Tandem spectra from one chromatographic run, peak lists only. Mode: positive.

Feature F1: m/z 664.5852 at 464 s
339.289:4 439.192:2 495.255:5 496.256:6 496.278:6 551.333:2 552.323:26 608.361:2 608.404:25 629.531:16 647.544:9 664.582:100

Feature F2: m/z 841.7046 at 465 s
124.996:1 184.075:15 185.078:4 186.070:1 612.609:2 778.629:2 782.584:3 782.600:2 783.550:3 783.583:3 841.704:100

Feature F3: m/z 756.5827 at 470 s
165.090:1 184.075:4 306.275:1 322.353:2 337.275:29 339.293:1 365.303:1 369.355:1 370.357:4 371.359:1 392.282:3 420.326:16 460.257:1 460.282:3 494.364:1 615.569:13 739.548:1 756.584:100

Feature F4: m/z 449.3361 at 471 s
59.064:57 162.946:1 348.207:4 407.187:8 420.310:4 420.327:12 428.816:4 449.341:100

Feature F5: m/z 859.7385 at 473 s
184.073:19 801.684:100 859.736:16

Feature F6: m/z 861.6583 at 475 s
184.069:7 266.172:4 267.183:1 801.428:12 802.602:20 803.692:32 823.666:5 861.669:100

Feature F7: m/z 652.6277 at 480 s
59.062:5 263.241:12 337.275:9 353.273:4 355.286:100 379.284:57 381.300:12 407.296:4 407.320:15 435.345:29 491.406:4 519.449:14 547.468:23 547.488:9 575.500:47 617.551:55 634.593:6 652.635:43

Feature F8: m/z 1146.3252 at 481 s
221.084:1 267.000:2 281.051:5 295.104:1 341.017:5 355.071:17 369.125:1 371.101:16 415.038:1 429.090:14 445.121:11 503.108:4 519.136:2 577.122:1 889.230:1 1095.257:1 1111.290:11 1146.328:100

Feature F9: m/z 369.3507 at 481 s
109.108:10 119.082:5 155.088:6 201.167:10 251.146:15 369.356:100

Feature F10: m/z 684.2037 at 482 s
73.049:1 147.064:2 207.031:3 221.084:6 266.998:3 281.053:4 295.103:2 324.983:1 341.016:22 355.069:12 400.984:3 429.089:31 445.117:1 475.005:1 489.054:1 563.070:1 682.015:1 684.202:100

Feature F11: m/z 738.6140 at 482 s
118.087:9 149.131:7 175.146:6 257.220:7 317.212:6 335.224:14 369.353:100 465.353:8 467.363:6 549.482:6 563.483:11 577.531:11 580.546:11 603.547:6 603.596:6 678.483:15 703.553:17 721.601:25

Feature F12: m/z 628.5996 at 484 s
250.248:2 252.273:1 262.255:26 264.269:12 280.255:1 280.270:4 327.290:2 328.290:2 329.302:3 340.305:1 341.289:4 592.552:1 593.530:8 593.559:6 598.597:8 610.594:3 610.635:1 628.598:100

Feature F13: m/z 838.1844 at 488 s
654.614:68 655.618:6 778.608:100 779.613:11 838.182:9

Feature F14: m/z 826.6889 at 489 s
184.074:35 436.337:4 527.367:3 632.632:3 654.616:27 768.590:5 778.606:35 809.632:8 815.700:100 815.750:4

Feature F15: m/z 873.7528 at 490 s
184.074:16 815.701:100 873.747:31

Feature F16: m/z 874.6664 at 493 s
59.062:1 547.471:4 603.451:2 629.477:5 669.621:3 691.600:5 712.666:2 749.474:1 771.610:1 787.606:2 811.608:2 814.469:1 815.587:21 816.679:2 816.703:1 839.679:3 847.722:1 874.670:100

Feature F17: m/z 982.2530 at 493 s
223.064:1 266.998:2 281.048:5 297.084:2 299.062:1 326.982:1 341.019:4 355.070:19 371.101:19 415.042:1 429.085:8 445.118:13 503.102:1 519.142:3 982.256:100

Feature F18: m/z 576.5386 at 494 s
119.089:3 559.383:12 559.478:5 559.499:2 576.535:100

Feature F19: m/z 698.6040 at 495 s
59.070:2 88.114:13 201.169:5 287.284:6 295.223:2 369.350:78 369.375:3 370.353:14 371.343:2 591.357:11 663.583:42 698.601:100

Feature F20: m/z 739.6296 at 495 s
59.064:9 161.133:4 335.208:4 335.219:1 369.347:4 370.370:6 657.611:12 703.570:59 739.628:100

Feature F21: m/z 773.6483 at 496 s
184.073:9 614.617:14 614.640:3 632.640:45 632.663:8 712.611:2 755.639:5 773.647:100

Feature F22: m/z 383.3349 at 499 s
59.062:3 88.113:11 102.132:2 126.098:4 197.128:4 314.924:2 325.285:6 383.332:100

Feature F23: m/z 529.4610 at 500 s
57.076:1 119.054:1 147.043:13 165.054:22 203.108:12 221.117:19 259.169:26 277.175:4 473.396:13 529.456:100

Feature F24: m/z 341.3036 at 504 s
57.074:6 69.075:1 81.073:2 88.115:3 91.057:4 152.060:10 155.076:5 160.989:3 165.062:6 165.072:2 228.094:9 229.041:14 341.303:100

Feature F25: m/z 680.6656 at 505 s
59.064:12 381.297:21 383.314:19 407.322:5 409.335:7 435.347:8 437.369:4 463.377:8 519.445:9 547.476:6 551.328:8 575.505:8 603.530:5 604.599:6 607.391:9 645.575:4 663.454:28 680.665:100

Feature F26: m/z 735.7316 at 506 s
59.064:1 88.114:25 252.264:1 264.269:4 369.352:1 600.606:1 604.608:1 610.261:1 612.613:1 622.613:1 630.621:18 648.629:8 648.673:1 717.561:1 735.735:100

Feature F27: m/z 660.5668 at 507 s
660.463:38 660.485:6 660.512:16 660.563:100 660.651:2

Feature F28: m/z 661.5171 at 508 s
643.530:5 661.521:100

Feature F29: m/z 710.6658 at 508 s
88.114:82 89.115:8 605.600:30 623.608:100 710.666:48

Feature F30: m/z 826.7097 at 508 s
264.266:6 278.285:23 282.278:6 391.285:3 436.339:7 577.498:3 577.519:5 597.478:7 616.632:9 628.639:33 646.589:5 646.641:65 685.640:7 766.601:4 808.683:47 808.714:73 809.633:15 826.702:100

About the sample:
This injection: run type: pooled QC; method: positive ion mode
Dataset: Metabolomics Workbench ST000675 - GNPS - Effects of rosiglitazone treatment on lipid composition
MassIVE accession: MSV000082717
